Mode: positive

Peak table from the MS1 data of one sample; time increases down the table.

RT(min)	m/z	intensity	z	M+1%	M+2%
4.49	112.024	1.5e1	-	-	-
4.50	536.178	5.3e1	-	-	-
4.51	771.152	5.6e1	-	-	-
4.51	141.959	3.6e1	-	-	-
4.52	653.085	8.2e1	-	-	-
4.52	374.210	5.2e1	-	-	-
4.52	128.957	3.7e1	-	-	-
4.52	626.136	6.7e1	-	-	-
4.52	593.112	6.4e1	-	-	-
4.52	715.077	5.7e1	-	-	-
4.52	115.969	1.6e1	-	-	-
4.53	654.103	3.0e1	-	-	-
4.53	111.990	1.5e1	-	-	-
4.54	113.967	5.1e1	-	-	-
4.55	235.174	2.2e1	-	-	-
4.55	130.013	1.5e1	-	-	-
4.57	111.022	3.4e1	-	-	-
4.57	789.160	1.8e1	-	-	-
4.58	112.018	1.8e1	-	-	-
4.59	158.004	3.3e1	-	-	-
4.60	578.111	2.3e1	-	-	-
4.60	756.266	2.0e1	-	-	-
4.61	577.116	6.9e1	-	-	-
4.61	141.963	4.1e1	-	-	-
4.62	363.121	5.4e1	-	-	-
4.63	163.134	4.6e1	-	-	-
4.63	481.208	3.3e1	-	-	-
4.63	554.180	4.7e1	-	-	-
4.64	543.140	7.2e1	-	-	-
4.64	128.953	2.9e1	-	-	-
4.64	193.086	2.6e1	-	-	-
4.65	137.060	6.5e1	-	-	-
4.65	521.154	6.1e1	-	-	-
4.65	559.122	4.8e1	-	-	-
4.65	343.128	2.3e1	-	-	-
4.66	468.204	5.2e1	-	-	-
4.67	609.138	7.6e1	-	-	-
4.67	565.115	3.0e1	-	-	-
4.68	289.974	3.3e1	-	-	-
4.68	360.188	4.6e1	-	-	-
4.69	344.240	2.8e1	-	-	-
4.69	287.113	2.1e1	-	-	-
4.69	605.133	1.6e1	-	-	-
4.70	569.150	2.0e1	-	-	-
4.71	578.134	3.0e1	-	-	-
4.71	110.021	1.4e1	-	-	-
4.72	557.121	6.5e1	-	-	-
4.72	533.158	3.2e1	-	-	-
4.73	736.332	1.6e1	-	-	-
4.74	832.163	5.0e1	-	-	-
4.74	340.057	5.6e1	-	-	-
4.74	130.969	4.7e1	-	-	-
4.74	656.131	3.4e1	-	-	-
4.74	437.962	2.5e1	-	-	-
4.74	130.011	1.9e1	-	-	-
4.75	698.679	1.6e1	-	-	-
4.75	709.162	1.5e1	-	-	-
4.76	344.231	5.1e1	-	-	-
4.77	322.052	5.2e1	-	-	-
4.77	626.243	3.1e1	-	-	-
4.77	316.033	1.5e1	-	-	-
4.78	111.987	1.8e1	-	-	-
4.79	574.250	1.6e1	-	-	-
4.81	112.021	1.7e1	-	-	-
4.82	503.155	2.3e1	-	-	-
4.82	463.097	2.0e1	-	-	-
4.83	207.065	5.4e1	-	-	-
4.83	758.292	4.9e1	-	-	-
4.84	678.036	3.7e1	-	-	-
4.84	851.190	1.5e1	-	-	-
4.85	944.052	2.0e1	-	-	-
4.85	854.063	5.8e1	-	-	-
4.85	815.124	5.3e1	-	-	-
4.85	833.138	4.4e1	-	-	-
4.85	817.153	2.5e1	-	-	-
4.86	1571.272	6.6e1	1	90	35
4.86	1624.188	3.8e1	-	-	-
4.86	679.043	2.3e1	-	-	-
4.86	1511.262	1.8e1	-	-	-
4.87	624.233	6.1e1	-	-	-
4.87	1597.166	2.0e1	-	-	-
4.87	779.136	1.8e1	-	-	-
4.88	793.128	8.3e1	-	-	-
4.88	1594.198	4.6e1	-	-	-
4.88	797.604	3.8e1	1	42	-
4.88	785.122	3.4e1	-	-	-
4.88	413.044	3.2e1	-	-	-
4.88	787.149	2.2e1	-	-	-
4.90	770.143	6.5e1	-	-	-
4.90	625.123	4.9e1	-	-	-
4.90	414.044	1.5e1	-	-	-
4.90	625.134	6.2e1	-	-	-
4.90	510.090	5.0e1	-	-	-
4.91	607.117	2.2e1	-	-	-
4.93	130.968	5.1e1	-	-	-
4.93	389.121	4.1e1	-	-	-
4.94	177.059	2.2e1	-	-	-
4.95	225.069	6.6e1	-	-	-
4.95	678.154	4.1e1	-	-	-
4.95	514.097	1.6e1	-	-	-
